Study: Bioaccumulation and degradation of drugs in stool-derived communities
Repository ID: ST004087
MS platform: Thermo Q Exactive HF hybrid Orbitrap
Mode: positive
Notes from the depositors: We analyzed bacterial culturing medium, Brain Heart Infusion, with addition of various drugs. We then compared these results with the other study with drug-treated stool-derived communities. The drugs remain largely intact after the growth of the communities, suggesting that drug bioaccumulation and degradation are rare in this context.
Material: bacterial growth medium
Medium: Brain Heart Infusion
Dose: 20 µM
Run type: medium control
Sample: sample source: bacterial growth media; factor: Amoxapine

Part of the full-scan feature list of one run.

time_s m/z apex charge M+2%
58 493.148 4.5e5 - -
58 501.164 3.6e5 - -
58 506.278 3.5e5 - -
58 205.127 3.4e5 - -
58 129.066 7.7e5 - -
58 270.095 4.5e5 - -
58 162.076 4.2e5 - -
59 265.000 9.6e5 - -
59 249.123 7.3e5 - -
59 235.087 3.4e5 - -
59 204.123 3.7e6 - -
59 197.128 2.6e6 - -
59 190.107 2.3e6 - -
59 280.106 2.0e6 - -
59 300.192 1.3e6 - -
59 414.096 1.2e6 1 -
59 244.153 1.0e6 - -
59 133.032 9.2e5 - -
59 505.275 9.0e5 - -
59 151.042 7.0e5 - -
59 144.102 7.0e5 - -
59 455.122 6.8e5 - -
59 60.537 6.7e5 - -
59 483.293 5.6e5 - -
59 233.059 5.0e5 - -
59 60.538 5.0e5 - -
59 485.276 4.9e5 - -
59 164.071 4.4e5 - -
59 100.040 4.3e5 - -
59 306.027 3.6e5 - -
59 287.208 1.2e6 - -
59 371.054 6.7e5 - -
59 373.244 5.0e5 - -
59 79.035 4.3e5 - -
59 537.212 3.4e5 - -
60 228.123 6.3e5 - -
60 273.017 4.6e5 - -
60 398.065 1.5e6 1 -
60 85.040 1.2e6 - -
60 205.064 9.6e5 - -
60 144.066 6.2e5 - -
61 356.218 3.9e6 1 -
61 60.045 3.2e6 - -
61 213.980 3.2e6 1 -
61 169.079 2.4e6 - -
61 129.102 2.2e6 - -
61 257.150 2.0e6 - -
61 357.038 2.0e6 1 -
61 154.990 2.0e6 - -
61 269.150 9.6e5 - -
61 163.087 7.8e5 - -
61 291.994 6.6e5 - -
61 174.076 6.3e5 - -
61 413.112 6.0e5 - -
61 107.061 5.1e5 - -
61 378.201 5.0e5 - -
61 470.169 4.8e5 - -
61 268.118 4.5e5 - -
61 449.216 4.4e5 - -
61 164.074 4.0e5 - -
61 242.162 3.4e5 - -
61 231.990 8.9e5 - -
61 386.064 8.0e5 - -
61 173.092 5.3e5 - -
61 345.038 5.0e5 - -
61 250.967 3.6e5 - -
61 200.092 1.1e6 - -
62 433.242 2.4e6 1 -
62 231.134 1.4e6 1 -
62 298.116 1.4e6 1 -
62 259.108 1.1e6 1 -
62 265.191 9.1e5 - -
62 224.118 8.9e5 - -
62 456.318 8.1e5 1 -
62 223.108 5.0e5 - -
62 144.138 4.2e5 - -
62 230.140 3.7e5 - -
62 390.202 3.7e5 - -
62 375.260 3.7e5 - -
62 352.184 1.7e6 1 -
62 368.158 4.4e5 - -
63 277.118 1.7e6 1 -
63 197.092 3.2e6 1 -
63 188.092 7.3e5 - -
63 465.107 6.0e5 - -
63 372.064 3.5e5 - -
63 245.150 2.4e6 - -
63 146.118 2.3e6 1 -
63 140.071 2.3e6 1 -
63 139.050 1.3e6 - -
63 184.097 1.3e6 - -
63 236.101 1.1e6 - -
63 345.166 9.3e5 - -
63 212.128 7.7e5 - -
63 217.118 7.5e5 - -
63 473.261 5.7e5 - -
63 154.050 5.7e5 - -
63 299.160 5.0e5 - -
63 241.118 4.0e5 - -
63 465.211 3.7e5 - -
63 297.144 3.6e5 - -
63 362.192 3.4e5 - -
63 472.313 3.3e5 - -
64 449.237 2.1e6 1 -
64 441.271 1.3e6 - -
64 128.107 1.1e6 - -
64 289.176 8.5e5 - -
64 228.087 7.3e5 - -
64 274.176 6.9e5 - -
64 158.129 6.1e5 - -
64 258.134 6.0e5 - -
64 205.097 5.7e5 - -
64 240.134 5.1e5 - -
64 522.165 4.8e5 - -
64 197.038 4.8e5 - -
64 277.085 4.6e5 - -
64 312.192 4.4e5 - -
64 164.126 4.3e5 - -
64 333.202 3.9e5 - -
64 190.098 3.9e5 - -
64 251.185 3.5e5 - -
64 127.087 3.4e5 - -
64 274.274 3.3e5 - -
64 440.214 1.3e6 1 -
64 363.075 1.0e6 - -
64 253.118 6.0e5 - -
64 364.185 4.2e5 - -
64 320.053 3.5e5 - -
65 322.049 4.1e6 1 8
65 453.198 3.4e6 1 -
65 229.133 2.9e6 - -
65 186.124 1.9e6 - -
65 249.085 1.4e6 - -
65 229.064 8.4e5 - -
65 283.129 6.1e5 - -
65 214.107 5.3e5 - -
65 268.073 5.0e5 - -
65 281.022 4.5e5 - -
65 198.076 3.8e5 - -
65 507.118 1.7e6 1 -
65 233.113 6.6e5 - -
65 232.083 5.3e5 - -
65 222.080 5.3e5 - -
65 185.071 3.7e5 - -
65 359.036 3.6e5 - -
65 374.229 3.3e5 - -
65 541.105 7.6e5 1 -
66 163.123 3.0e6 - -
66 261.090 3.0e6 1 -
66 460.180 4.9e5 - -
66 435.221 3.5e5 - -
66 281.108 3.4e5 - -
66 198.124 3.5e6 1 -
66 234.085 2.3e6 - -
66 438.199 1.9e6 1 -
66 248.101 1.3e6 1 -
66 105.066 7.6e5 - -
66 356.036 6.6e5 - -
66 279.083 3.9e5 - -
66 212.093 3.6e5 - -
66 472.186 3.4e5 - -
67 227.122 1.5e6 - -
67 526.106 6.6e5 - -
67 136.043 4.6e5 - -
67 218.154 4.0e5 - -
67 247.111 2.3e6 1 7
67 509.134 4.6e5 - -
67 198.087 4.4e5 - -
67 78.775 3.4e5 - -
67 229.118 4.1e6 1 -
67 152.071 1.4e6 - -
67 492.118 8.2e5 - -
67 84.045 6.4e5 - -
67 365.091 3.7e5 - -
68 324.064 1.5e6 - -
68 72.045 4.5e5 - -
68 209.129 3.5e5 - -
68 158.081 3.2e6 1 -
68 120.081 1.2e6 - -
68 193.053 8.0e5 - -
68 176.092 7.8e5 - -
68 167.560 7.4e5 - -
68 316.081 6.5e5 - -
68 243.149 6.3e5 - -
68 228.021 3.9e5 - -
69 78.525 4.4e6 - -
69 178.070 4.0e6 - -
69 171.076 4.0e6 - -
69 78.527 3.0e6 - -
69 153.066 1.7e6 - -
69 138.091 9.7e5 - -
69 181.079 8.4e5 - -
69 78.776 7.4e5 - -
69 315.670 7.0e5 3 -
69 271.063 6.6e5 - -
69 312.552 6.6e5 - -
69 78.778 5.9e5 - -
69 166.098 3.0e6 - -
69 166.562 2.3e6 - -
69 158.555 2.0e6 - -
69 79.025 1.5e6 - -
69 179.068 1.2e6 2 -
69 185.111 8.1e5 - -
69 213.100 5.5e5 - -
69 173.107 3.3e5 - -
69 116.107 1.1e6 - -
69 213.087 7.4e5 - -
69 494.134 5.5e5 - -
69 313.098 3.8e5 - -
69 414.030 3.8e5 - -
69 740.353 3.4e5 - -
70 558.194 8.0e5 - -
70 423.199 5.2e5 - -
70 487.230 3.4e5 - -
70 477.118 7.9e5 - -
70 251.175 7.5e5 - -
70 291.157 4.9e5 - -
70 303.149 4.0e5 - -
71 312.028 1.2e6 - -
71 100.040 1.1e6 - -
71 129.066 7.8e5 - -
71 124.095 6.8e5 - -
71 271.177 5.2e5 - -
71 328.916 4.3e5 - -
71 61.274 3.5e5 - -
71 267.077 1.2e6 - -
71 307.049 1.1e6 - -
71 250.116 5.0e5 - -
71 117.066 3.3e5 - -
71 290.153 4.4e6 - -
71 215.118 1.9e6 - -
71 260.106 1.4e6 - -
71 61.273 4.9e5 - -
71 283.052 3.9e5 - -
71 167.101 3.8e5 - -
71 315.997 3.5e5 - -
71 294.117 3.5e5 - -
72 298.116 2.6e6 1 -
72 282.120 2.3e6 1 -
73 259.108 3.8e6 - -
73 81.017 2.7e6 - -
73 293.113 2.1e6 - -
73 263.124 7.5e5 - -
73 284.103 4.3e5 - -
73 327.008 3.5e5 - -
73 156.113 9.6e5 - -
73 214.134 7.1e5 - -
73 177.139 5.8e5 - -
73 165.102 5.5e5 - -
73 281.186 4.4e5 - -
73 231.080 4.0e5 - -
73 207.149 3.5e5 - -
73 69.033 3.3e5 - -
74 111.092 4.3e6 1 -
74 139.123 1.3e6 - -
74 321.192 8.7e5 - -
74 278.140 4.2e5 - -
74 222.087 3.9e5 - -
74 278.186 3.7e5 - -
74 371.080 3.3e5 - -
74 302.133 7.5e5 - -
74 206.056 5.7e5 - -
74 295.111 5.6e5 - -
75 314.071 6.9e5 - -
75 239.139 4.6e5 - -
75 376.059 5.7e5 - -
76 277.138 4.7e6 - -
76 127.039 8.6e5 - -
76 260.112 6.0e5 - -
76 259.129 5.4e5 - -
76 120.081 2.0e6 1 -
76 242.022 4.8e5 - -
76 314.208 1.2e6 1 32
76 314.007 9.3e5 1 -
76 316.125 7.3e5 - -
76 315.130 4.9e5 - -
76 167.090 3.8e5 - -
77 301.130 3.8e6 - -
77 167.064 7.9e5 - -
77 169.058 6.5e5 - -
77 229.138 5.5e5 - -
77 179.068 1.2e6 - -
77 178.571 8.8e5 - -
77 159.057 5.1e5 - -
78 314.088 2.0e6 - -
78 158.058 1.2e6 - -
78 227.011 4.9e5 - -
78 140.053 4.8e5 - -
78 316.002 3.4e5 - -
78 224.092 5.0e5 - -
78 181.134 2.0e6 - -
78 195.113 1.2e6 1 -
78 132.066 9.1e5 - -
78 233.128 3.4e5 - -
78 183.149 3.4e5 - -
79 616.334 3.7e5 - -
79 314.202 5.8e5 - -
79 344.054 4.0e5 - -
80 342.202 3.9e6 1 -
80 159.092 5.3e5 - -
80 72.081 2.1e6 - -
80 223.144 1.6e6 1 -
80 144.066 4.8e5 - -
80 168.048 4.0e5 - -
80 102.055 3.4e5 - -
80 108.081 3.3e5 - -
81 124.095 2.2e6 - -
81 218.904 3.3e5 - -
81 241.155 1.3e6 - -
81 316.186 1.1e6 1 -
81 263.124 5.8e5 - -
82 446.196 9.9e5 - -
82 184.097 5.6e5 - -
82 180.088 4.8e5 - -
82 286.176 3.6e5 - -
82 338.169 4.6e5 - -
82 364.185 4.0e5 - -
82 223.108 3.7e5 - -
83 125.071 3.7e6 - -
83 161.092 2.8e6 1 -
83 252.109 4.1e6 1 -
83 201.102 2.0e6 - -
83 201.123 1.7e6 - -
83 197.092 1.1e6 - -
83 136.062 9.5e5 - -
83 249.084 8.9e5 - -
83 397.245 8.8e5 - -
83 125.107 8.7e5 - -
83 169.134 8.5e5 - -
83 172.097 7.2e5 - -
83 251.103 7.1e5 - -
83 158.154 5.6e5 - -
83 253.191 4.8e5 - -
83 257.113 4.6e5 - -
83 268.145 3.7e5 - -
83 255.134 3.6e5 - -
83 371.229 3.4e5 - -
83 190.107 1.4e6 - -
83 322.049 1.4e6 - -
83 507.118 7.5e5 1 -
83 115.087 6.7e5 - -
84 492.118 9.0e5 1 -
84 84.045 4.1e5 - -
84 60.045 2.9e6 1 -
84 127.061 3.8e5 - -
85 449.237 8.4e5 - -
85 250.059 6.5e5 - -
85 316.129 1.5e6 1 -
85 212.091 5.0e5 - -
85 311.074 3.6e5 - -
85 254.102 3.3e5 - -
85 413.239 1.9e6 - -
85 230.102 1.5e6 - -
85 142.098 8.7e5 - -
85 338.342 4.8e5 - -
85 143.082 3.8e5 - -
86 74.097 4.4e6 - -
86 111.056 1.5e6 - -
86 435.221 1.4e6 1 -
86 193.134 9.4e5 1 -
86 150.091 7.4e5 - -
86 207.124 6.2e5 - -
86 263.150 5.5e5 - -
86 222.087 4.7e5 - -
86 445.181 4.7e5 - -
86 453.271 4.2e5 - -
86 273.160 4.0e5 - -
86 565.567 3.5e5 1 -
86 128.082 3.2e6 1 -
86 225.160 1.2e6 - -
86 246.112 1.2e6 1 -
86 202.123 6.9e5 - -
86 430.267 6.8e5 - -
86 127.061 6.8e5 - -
86 384.347 5.9e5 1 -
86 299.032 3.9e5 - -
86 232.119 3.5e5 - -
87 390.202 4.5e5 - -
87 414.243 4.2e5 - -
88 110.035 9.1e5 - -
88 195.076 4.6e6 1 -
88 215.102 1.5e6 - -
88 200.092 1.2e6 1 -
88 248.103 1.1e6 - -
88 213.100 9.1e5 - -
88 186.076 6.4e5 - -
88 125.071 4.5e6 - -
88 218.102 4.3e6 1 -
88 194.154 1.9e6 - -
88 312.028 1.1e6 - -
88 267.077 1.0e6 - -
88 222.020 7.6e5 - -
88 395.160 5.9e5 - -
88 240.084 5.6e5 - -
88 417.142 4.4e5 - -
88 280.145 4.1e5 - -
88 128.046 3.5e5 - -
88 177.102 3.4e5 - -
89 307.150 5.9e5 - -
90 206.046 1.7e6 - -
